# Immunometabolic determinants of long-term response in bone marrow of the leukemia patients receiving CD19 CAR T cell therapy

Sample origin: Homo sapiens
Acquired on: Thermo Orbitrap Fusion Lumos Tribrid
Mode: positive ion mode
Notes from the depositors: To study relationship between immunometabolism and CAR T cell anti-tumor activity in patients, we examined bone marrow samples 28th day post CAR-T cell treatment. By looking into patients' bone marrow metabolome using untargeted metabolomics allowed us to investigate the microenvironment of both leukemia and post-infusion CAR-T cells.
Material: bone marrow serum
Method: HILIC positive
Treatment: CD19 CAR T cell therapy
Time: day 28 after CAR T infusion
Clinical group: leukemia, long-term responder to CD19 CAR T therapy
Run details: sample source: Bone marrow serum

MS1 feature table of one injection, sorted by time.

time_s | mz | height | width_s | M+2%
226 | 264.1728 | 3.1e5 | 7 | -
226 | 119.0855 | 1.7e5 | 48 | -
226 | 311.1857 | 1.7e5 | 36 | -
226 | 436.2696 | 1.6e5 | 6 | -
226 | 242.2844 | 1.9e5 | 22 | -
226 | 213.1133 | 1.8e5 | 46 | -
226 | 258.1167 | 1.8e5 | 18 | -
227 | 606.2857 | 2.8e5 | 25 | -
228 | 125.0709 | 1.5e6 | 7 | -
228 | 81.0447 | 8.6e5 | 3 | -
228 | 178.2872 | 6.1e5 | 3 | -
228 | 99.0552 | 5.6e5 | 47 | -
228 | 246.2065 | 3.1e5 | 13 | -
228 | 338.3418 | 2.2e5 | 22 | -
228 | 128.0706 | 2.2e5 | 59 | -
229 | 115.0631 | 4.9e5 | 7 | -
229 | 370.2950 | 3.1e5 | 38 | -
229 | 217.1046 | 2.6e5 | 24 | -
229 | 224.1759 | 2.0e5 | 15 | -
229 | 367.2378 | 1.8e5 | 21 | -
229 | 380.3371 | 1.6e5 | 34 | -
229 | 231.1241 | 1.6e5 | 17 | -
229 | 177.1386 | 3.3e5 | 58 | -
230 | 136.0617 | 2.0e5 | 18 | -
230 | 208.9986 | 1.6e5 | 34 | -
230 | 111.0916 | 2.7e5 | 42 | -
230 | 179.1179 | 2.6e5 | 29 | -
230 | 454.2928 | 1.8e5 | 24 | -
230 | 509.3796 | 1.8e5 | 15 | -
231 | 480.3090 | 1.8e5 | 18 | -
231 | 257.1133 | 1.1e6 | 20 | -
231 | 169.0971 | 5.0e5 | 33 | -
231 | 106.0400 | 2.0e5 | 30 | -
231 | 308.2797 | 1.9e5 | 41 | -
231 | 579.2568 | 1.8e5 | 25 | -
231 | 314.1965 | 1.6e5 | 9 | -
232 | 115.0631 | 8.5e5 | 3 | -
233 | 381.1710 | 1.7e5 | 30 | -
233 | 315.1340 | 1.6e5 | 17 | -
233 | 499.3851 | 3.4e5 | 20 | -
233 | 186.9948 | 1.8e5 | 8 | -
233 | 372.3108 | 1.7e5 | 13 | -
234 | 234.0431 | 1.9e5 | 24 | -
234 | 163.0502 | 1.7e5 | 38 | -
234 | 108.0556 | 1.3e6 | 20 | -
234 | 178.2871 | 7.6e5 | 3 | -
234 | 86.0600 | 7.5e5 | 6 | -
234 | 152.0472 | 2.1e5 | 12 | -
234 | 134.0964 | 1.9e5 | 9 | -
235 | 502.2927 | 2.2e5 | 23 | -
237 | 136.0480 | 1.4e6 | 5 | -
237 | 86.0600 | 8.0e5 | 21 | -
237 | 181.0529 | 3.9e5 | 13 | -
237 | 217.0146 | 3.3e5 | 12 | -
237 | 158.1175 | 2.9e5 | 21 | -
237 | 219.1744 | 1.6e5 | 31 | -
238 | 506.3602 | 2.7e5 | 29 | -
238 | 191.1543 | 2.3e5 | 10 | -
238 | 495.3276 | 2.2e5 | 25 | -
238 | 466.3291 | 2.0e5 | 34 | -
238 | 478.3289 | 2.1e5 | 22 | -
238 | 225.1347 | 1.8e5 | 28 | -
238 | 336.3110 | 1.7e5 | 15 | -
239 | 213.9914 | 4.5e5 | 16 | -
239 | 267.2066 | 1.7e5 | 10 | -
241 | 570.3550 | 1.7e5 | 32 | -
241 | 178.2876 | 9.4e5 | 4 | -
242 | 113.0348 | 2.0e5 | 9 | -
242 | 203.1835 | 7.3e5 | 21 | -
244 | 83.0603 | 1.7e6 | 7 | -
244 | 114.0501 | 4.2e5 | 23 | -
244 | 396.0844 | 2.7e5 | 17 | -
244 | 227.1380 | 2.5e5 | 8 | -
244 | 550.3867 | 2.2e5 | 13 | -
244 | 638.4340 | 2.2e5 | 14 | -
245 | 289.0470 | 7.7e5 | 22 | -
245 | 512.3094 | 2.2e5 | 16 | -
245 | 114.0538 | 5.6e5 | 8 | -
245 | 499.3481 | 2.9e5 | 15 | -
245 | 305.2686 | 2.0e5 | 10 | -
246 | 235.9735 | 4.7e5 | 13 | -
246 | 196.1444 | 2.2e5 | 30 | -
246 | 761.5874 | 1.9e5 | 3 | -
248 | 283.0255 | 5.7e5 | 18 | -
248 | 506.3592 | 2.9e5 | 6 | -
248 | 542.3224 | 2.5e5 | 21 | -
248 | 114.2346 | 4.3e5 | 4 | -
249 | 114.0749 | 1.8e6 | 6 | -
249 | 178.2905 | 5.2e5 | 4 | -
249 | 114.0454 | 2.4e5 | 6 | -
249 | 137.0708 | 1.8e5 | 3 | -
249 | 249.1071 | 5.5e5 | 14 | -
249 | 103.1310 | 2.6e5 | 14 | -
249 | 99.0423 | 2.4e5 | 6 | -
249 | 352.3207 | 2.3e5 | 6 | -
249 | 519.3252 | 2.2e5 | 21 | -
249 | 570.3546 | 1.7e5 | 3 | -
249 | 308.2795 | 1.7e5 | 8 | -
249 | 362.1569 | 1.6e5 | 4 | -
250 | 113.8988 | 5.5e5 | 9 | -
250 | 291.0452 | 3.8e5 | 22 | -
250 | 111.0916 | 2.6e5 | 7 | -
250 | 114.0568 | 1.3e6 | 11 | -
251 | 222.1126 | 2.2e5 | 9 | -
252 | 635.4139 | 2.7e5 | 14 | -
252 | 279.1421 | 2.2e5 | 6 | -
252 | 482.4048 | 1.9e5 | 6 | -
253 | 114.0573 | 1.6e6 | 3 | -
253 | 114.0776 | 1.0e6 | 11 | -
253 | 280.1545 | 1.8e5 | 2 | -
253 | 178.2877 | 6.0e5 | 9 | -
253 | 255.1450 | 2.7e5 | 16 | -
254 | 217.1049 | 2.7e5 | 9 | -
255 | 637.4298 | 6.9e5 | 23 | -
255 | 75.0997 | 2.5e5 | 39 | -
255 | 112.7689 | 3.6e5 | 20 | -
255 | 499.3486 | 2.3e5 | 12 | -
256 | 99.0422 | 2.6e5 | 6 | -
256 | 482.3599 | 2.2e5 | 9 | -
256 | 279.0932 | 2.1e5 | 3 | -
257 | 228.1221 | 1.4e6 | 21 | -
258 | 327.0503 | 1.0e6 | 13 | -
258 | 350.1572 | 2.6e5 | 5 | -
259 | 609.3984 | 9.8e5 | 23 | -
259 | 272.0868 | 4.5e5 | 11 | -
259 | 115.3861 | 4.2e5 | 22 | -
259 | 250.0969 | 2.7e5 | 7 | -
259 | 151.0966 | 2.2e5 | 4 | -
259 | 86.0712 | 7.8e5 | 18 | -
259 | 635.4140 | 3.1e5 | 6 | -
259 | 312.0267 | 2.8e5 | 12 | -
259 | 130.0610 | 2.4e5 | 15 | -
260 | 229.1305 | 3.9e5 | 10 | -
260 | 72.0444 | 2.1e5 | 5 | -
261 | 114.0822 | 5.0e5 | 6 | -
261 | 114.0499 | 3.0e5 | 3 | -
261 | 352.3058 | 2.7e5 | 7 | -
262 | 251.1015 | 5.0e5 | 15 | -
262 | 209.1537 | 2.8e5 | 6 | -
263 | 142.0862 | 1.7e6 | 23 | -
263 | 137.0584 | 1.6e6 | 3 | -
263 | 137.0618 | 6.2e5 | 11 | -
263 | 350.0298 | 3.8e5 | 5 | -
263 | 255.1454 | 2.6e5 | 9 | -
264 | 308.2796 | 3.0e5 | 7 | -
264 | 191.1543 | 2.7e5 | 6 | -
264 | 137.0693 | 2.6e5 | 6 | -
264 | 478.3287 | 2.5e5 | 9 | -
264 | 135.0667 | 2.1e5 | 5 | -
265 | 87.0440 | 1.9e5 | 4 | -
265 | 328.1099 | 1.7e5 | 5 | -
265 | 137.2666 | 4.9e5 | 19 | -
265 | 427.3611 | 4.1e5 | 18 | -
265 | 373.0095 | 3.8e5 | 10 | -
266 | 760.5826 | 3.8e5 | 5 | -
266 | 135.0670 | 2.7e5 | 9 | -
266 | 154.0725 | 2.6e5 | 10 | -
267 | 274.0810 | 6.9e5 | 11 | -
267 | 138.7851 | 3.7e5 | 13 | -
267 | 147.0553 | 3.4e5 | 38 | -
267 | 135.3388 | 3.4e5 | 14 | -
267 | 154.0609 | 3.1e5 | 6 | -
267 | 178.2898 | 1.5e6 | 3 | -
267 | 236.9712 | 5.2e5 | 7 | -
268 | 119.0352 | 1.6e6 | 13 | -
268 | 178.2877 | 1.5e6 | 3 | -
268 | 578.2543 | 5.0e5 | 44 | -
268 | 138.7863 | 3.5e5 | 6 | -
268 | 570.3545 | 3.0e5 | 7 | -
268 | 394.3525 | 1.9e5 | 33 | -
268 | 136.8254 | 6.5e5 | 11 | -
268 | 335.0061 | 6.0e5 | 11 | -
268 | 175.0016 | 5.5e5 | 13 | -
268 | 121.0648 | 3.4e5 | 40 | -
268 | 251.1853 | 2.8e5 | 20 | -
269 | 337.0044 | 3.6e5 | 5 | -
269 | 239.9943 | 3.1e5 | 14 | -
269 | 304.0108 | 2.6e5 | 12 | -
269 | 125.0709 | 1.8e6 | 39 | -
269 | 261.1599 | 3.9e5 | 30 | -
270 | 94.0399 | 5.8e5 | 16 | -
270 | 258.9530 | 3.9e5 | 12 | -
270 | 442.0436 | 3.3e5 | 8 | -
270 | 154.0861 | 2.1e5 | 15 | -
270 | 310.0001 | 1.9e5 | 7 | -
271 | 137.0376 | 1.8e6 | 5 | -
271 | 137.0574 | 1.1e6 | 5 | -
271 | 266.1656 | 6.2e5 | 41 | -
271 | 290.1250 | 3.6e5 | 13 | -
271 | 579.2571 | 2.1e5 | 7 | -
271 | 130.0654 | 1.9e5 | 9 | -
272 | 380.2293 | 3.1e5 | 13 | -
272 | 205.1336 | 2.6e5 | 44 | -
272 | 137.0351 | 9.6e5 | 3 | -
272 | 116.1069 | 7.2e5 | 8 | -
272 | 380.1679 | 4.4e5 | 35 | -
272 | 217.1047 | 3.4e5 | 4 | -
272 | 156.1383 | 2.7e5 | 22 | -
273 | 108.0556 | 1.3e6 | 14 | -
273 | 129.0659 | 6.8e5 | 20 | -
273 | 86.0964 | 5.8e5 | 4 | -
273 | 101.1073 | 4.4e5 | 35 | -
273 | 395.2063 | 2.7e5 | 38 | -
274 | 178.2873 | 1.1e6 | 4 | -
274 | 97.0760 | 7.7e5 | 42 | -
274 | 218.0925 | 7.8e5 | 45 | -
275 | 424.3424 | 1.6e6 | 25 | -
275 | 81.0447 | 1.1e6 | 13 | -
275 | 533.2547 | 7.8e5 | 42 | -
275 | 352.3209 | 4.1e5 | 42 | -
275 | 264.1754 | 3.5e5 | 18 | -
275 | 729.5902 | 3.2e5 | 10 | -
275 | 429.1823 | 1.8e5 | 7 | -
275 | 774.5640 | 1.7e5 | 7 | -
276 | 125.0709 | 2.0e6 | 6 | -
276 | 138.0912 | 3.7e5 | 48 | -
276 | 270.1029 | 3.5e5 | 21 | -
276 | 401.3455 | 3.1e5 | 22 | -
276 | 149.0961 | 1.1e6 | 40 | -
276 | 122.0712 | 7.9e5 | 14 | -
276 | 280.1366 | 5.6e5 | 34 | -
276 | 314.1584 | 3.3e5 | 29 | -
276 | 95.0855 | 3.0e5 | 28 | -
276 | 153.1386 | 1.7e5 | 3 | -
277 | 170.1176 | 3.1e5 | 8 | -
277 | 285.0945 | 7.3e5 | 33 | -
277 | 99.0553 | 4.9e5 | 18 | -
277 | 191.0815 | 1.7e5 | 26 | -
278 | 74.0600 | 1.1e6 | 24 | -
278 | 116.1069 | 8.9e5 | 5 | -
278 | 97.0396 | 8.5e5 | 10 | -
278 | 279.1421 | 4.5e5 | 32 | -
278 | 606.2855 | 2.9e5 | 36 | -
278 | 250.1439 | 1.6e5 | 6 | -
279 | 112.0505 | 1.4e6 | 20 | -
279 | 262.1439 | 4.9e5 | 31 | -
279 | 438.3787 | 2.3e5 | 16 | -
279 | 271.0143 | 2.0e5 | 18 | -
279 | 277.1546 | 2.0e5 | 24 | -
279 | 422.3266 | 1.9e5 | 15 | -
279 | 214.1438 | 1.9e5 | 17 | -
279 | 400.3422 | 1.1e6 | 26 | -
279 | 266.1387 | 9.9e5 | 35 | -
279 | 162.0662 | 6.5e5 | 39 | -
279 | 132.0655 | 3.7e5 | 18 | -
279 | 249.1598 | 3.0e5 | 36 | -
279 | 336.3110 | 2.4e5 | 30 | -
279 | 264.1463 | 2.4e5 | 7 | -
279 | 550.6286 | 1.9e5 | 32 | -
280 | 232.9982 | 2.5e5 | 21 | -
280 | 292.1182 | 2.3e5 | 34 | -
280 | 532.2514 | 1.8e6 | 46 | -
280 | 258.1086 | 7.2e5 | 15 | -
280 | 283.1751 | 2.3e5 | 36 | -
280 | 88.0505 | 1.9e5 | 23 | -
280 | 173.1325 | 1.8e5 | 18 | -
280 | 485.2576 | 1.7e5 | 7 | -
280 | 186.9950 | 1.7e5 | 5 | -
281 | 81.0447 | 1.2e6 | 4 | -
281 | 130.1590 | 8.5e5 | 57 | -
281 | 146.9803 | 5.8e5 | 36 | -
281 | 113.0457 | 4.3e5 | 39 | -
281 | 118.0651 | 3.8e5 | 41 | -
281 | 128.1070 | 3.8e5 | 25 | -
281 | 209.1536 | 3.8e5 | 38 | -
281 | 148.0968 | 3.6e5 | 33 | -
281 | 208.1696 | 3.5e5 | 40 | -
281 | 264.1760 | 3.3e5 | 15 | -
281 | 289.2570 | 3.2e5 | 18 | -
281 | 96.0444 | 2.4e5 | 10 | -
281 | 135.0440 | 2.4e5 | 28 | -
281 | 537.1915 | 1.9e5 | 14 | -
281 | 396.3470 | 1.6e5 | 9 | -
282 | 226.1803 | 9.9e5 | 34 | -
282 | 253.1047 | 4.8e5 | 34 | -
282 | 91.0542 | 4.6e5 | 32 | -
282 | 222.1126 | 3.4e5 | 40 | -
282 | 362.1575 | 2.9e5 | 9 | -
282 | 106.0399 | 2.7e5 | 31 | -
282 | 235.0466 | 2.5e5 | 10 | -
282 | 191.0703 | 2.2e5 | 27 | -
282 | 496.4191 | 1.9e5 | 13 | -
282 | 187.0714 | 1.7e5 | 17 | -
282 | 194.1652 | 1.7e5 | 7 | -
282 | 105.0699 | 1.7e5 | 14 | -
282 | 144.9822 | 1.0e6 | 38 | -
282 | 244.1908 | 5.9e5 | 30 | -
282 | 424.3609 | 1.6e5 | 13 | -
283 | 210.9931 | 1.5e6 | 30 | -
283 | 294.1339 | 1.1e6 | 36 | -
283 | 97.0396 | 1.1e6 | 6 | -
283 | 150.0761 | 5.8e5 | 16 | -
283 | 123.0804 | 3.5e5 | 48 | -
283 | 253.0208 | 3.0e5 | 27 | -
283 | 248.1282 | 2.8e5 | 38 | -
283 | 276.1958 | 2.4e5 | 10 | -
283 | 150.0994 | 2.0e5 | 14 | -
283 | 242.2229 | 1.6e5 | 7 | -
283 | 121.1012 | 1.6e5 | 18 | -
283 | 217.0166 | 4.2e5 | 11 | -
283 | 663.4536 | 3.3e5 | 41 | -
283 | 163.0502 | 2.6e5 | 12 | -
283 | 250.0254 | 2.1e5 | 22 | -
283 | 482.4048 | 2.0e5 | 13 | -
283 | 207.1240 | 2.0e5 | 26 | -
284 | 288.2535 | 1.4e6 | 36 | -
284 | 114.0913 | 1.0e6 | 23 | -
284 | 97.0760 | 9.3e5 | 13 | -
284 | 166.0975 | 3.6e5 | 42 | -
284 | 338.1576 | 3.1e5 | 26 | -
284 | 191.1432 | 1.9e5 | 11 | -
284 | 142.1226 | 1.8e5 | 22 | -
284 | 81.0447 | 1.2e6 | 4 | -
284 | 178.2902 | 8.7e5 | 5 | -
284 | 229.0038 | 6.1e5 | 28 | -
284 | 112.0757 | 4.3e5 | 19 | -
284 | 230.1400 | 3.8e5 | 45 | -
284 | 147.0805 | 3.1e5 | 25 | -
284 | 128.0706 | 2.3e5 | 35 | -
285 | 122.0712 | 8.8e5 | 20 | -
285 | 460.2036 | 5.0e5 | 34 | -
285 | 258.2063 | 2.9e5 | 20 | -
285 | 186.9951 | 2.0e5 | 9 | -
285 | 143.0815 | 1.8e5 | 7 | -
286 | 398.3266 | 6.6e5 | 22 | -
286 | 267.1422 | 1.8e5 | 26 | -
286 | 269.0995 | 1.8e6 | 32 | -
286 | 350.1578 | 3.2e5 | 12 | -
286 | 109.1012 | 3.1e5 | 11 | -
286 | 330.2461 | 2.2e5 | 17 | -
286 | 391.1669 | 1.7e5 | 7 | -
286 | 452.3947 | 1.6e5 | 17 | -
286 | 219.0571 | 1.6e5 | 10 | -
287 | 102.1277 | 1.4e6 | 14 | -
287 | 228.1960 | 9.0e5 | 40 | -
287 | 165.1134 | 5.0e5 | 46 | -
287 | 446.1809 | 2.8e5 | 16 | -
287 | 585.2707 | 2.0e5 | 14 | -
287 | 211.9930 | 2.0e5 | 22 | -
287 | 336.3261 | 2.5e5 | 28 | -
288 | 356.1680 | 4.4e5 | 36 | -
288 | 228.0198 | 3.7e5 | 28 | -
288 | 126.1107 | 3.1e5 | 25 | -
288 | 92.0369 | 2.2e5 | 21 | -
288 | 227.2006 | 2.2e5 | 22 | -
288 | 354.3367 | 1.7e5 | 15 | -
288 | 378.1699 | 3.3e5 | 27 | -
288 | 179.1179 | 2.8e5 | 32 | -
289 | 104.1069 | 9.0e5 | 15 | -
289 | 296.1314 | 1.7e5 | 7 | -
289 | 81.0447 | 1.3e6 | 3 | -
289 | 97.0396 | 1.2e6 | 5 | -
289 | 112.0756 | 4.0e5 | 19 | -
289 | 328.1098 | 2.7e5 | 39 | -
289 | 141.0658 | 2.4e5 | 30 | -
289 | 394.2950 | 2.1e5 | 17 | -
289 | 234.1491 | 2.1e5 | 22 | -
289 | 464.2826 | 1.6e5 | 6 | -
290 | 151.0965 | 3.7e5 | 60 | -
290 | 280.1544 | 2.9e5 | 36 | -
290 | 213.1134 | 2.8e5 | 15 | -
291 | 81.0447 | 1.3e6 | 2 | -
291 | 268.9986 | 3.5e5 | 10 | -
291 | 264.1429 | 2.7e5 | 5 | -
291 | 126.0743 | 2.3e5 | 13 | -
291 | 218.1541 | 2.2e5 | 34 | -
291 | 461.2073 | 2.1e5 | 23 | -
291 | 132.1019 | 1.8e5 | 10 | -
291 | 134.0964 | 1.7e5 | 7 | -
292 | 210.1602 | 2.4e5 | 26 | -
292 | 177.0910 | 2.4e5 | 23 | -
292 | 165.1386 | 1.8e5 | 29 | -
292 | 106.0862 | 2.6e5 | 36 | -
292 | 267.0837 | 2.0e5 | 21 | -
292 | 605.2761 | 2.0e5 | 11 | -
292 | 181.0284 | 1.8e5 | 22 | -
293 | 703.5741 | 1.1e6 | 29 | -
293 | 178.2897 | 9.9e5 | 4 | -
293 | 88.0757 | 9.4e5 | 54 | -
293 | 220.1333 | 8.8e5 | 48 | -
293 | 701.5588 | 7.2e5 | 27 | -
293 | 272.1502 | 1.8e5 | 5 | -
293 | 363.1802 | 1.6e5 | 18 | -
294 | 239.1488 | 6.7e5 | 48 | -
294 | 291.2532 | 5.9e5 | 38 | -
294 | 396.3108 | 2.3e5 | 19 | -
294 | 198.1488 | 1.8e5 | 30 | -
294 | 227.1838 | 1.7e5 | 10 | -
294 | 222.1490 | 1.6e5 | 17 | -
294 | 276.1959 | 1.6e5 | 9 | -
294 | 445.1775 | 6.9e5 | 38 | -
294 | 290.2691 | 3.5e5 | 30 | -
294 | 322.2953 | 2.7e5 | 42 | -
294 | 168.9825 | 1.6e5 | 5 | -
295 | 242.2844 | 2.4e5 | 29 | -
295 | 585.2698 | 1.9e5 | 7 | -
295 | 572.3699 | 1.7e5 | 18 | -
295 | 102.1277 | 1.3e6 | 3 | -
295 | 202.2165 | 9.0e5 | 40 | -
295 | 169.0607 | 7.6e5 | 45 | -
